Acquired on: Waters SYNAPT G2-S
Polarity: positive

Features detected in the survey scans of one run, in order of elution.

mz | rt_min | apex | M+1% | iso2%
229.141 | 14.66 | 7.4e1 | - | -
144.035 | 14.68 | 1.4e2 | - | -
155.002 | 14.68 | 7.0e1 | - | -
194.930 | 14.68 | 6.9e1 | - | -
199.181 | 14.70 | 2.1e2 | - | -
179.916 | 14.70 | 1.1e2 | - | -
139.963 | 14.70 | 9.7e1 | - | -
174.130 | 14.70 | 7.5e1 | - | -
177.126 | 14.70 | 7.0e1 | - | -
114.958 | 14.71 | 1.5e2 | - | -
159.020 | 14.71 | 1.1e2 | - | -
167.918 | 14.71 | 9.7e1 | - | -
179.991 | 14.71 | 8.9e1 | - | -
246.916 | 14.71 | 8.1e1 | - | -
437.822 | 14.71 | 5.8e1 | - | -
251.164 | 14.75 | 6.7e1 | - | -
146.029 | 14.78 | 1.2e2 | - | -
268.909 | 14.78 | 1.0e2 | - | -
110.009 | 14.78 | 8.2e1 | - | -
151.922 | 14.81 | 2.3e2 | - | -
282.905 | 14.81 | 1.6e2 | - | -
172.095 | 14.81 | 1.1e2 | - | -
181.987 | 14.81 | 1.0e2 | - | -
234.885 | 14.81 | 7.8e1 | - | -
339.896 | 14.83 | 8.9e1 | - | -
101.987 | 14.85 | 1.6e2 | - | -
220.935 | 14.85 | 6.7e1 | - | -
115.966 | 14.91 | 2.4e2 | - | -
389.814 | 14.91 | 9.7e1 | - | -
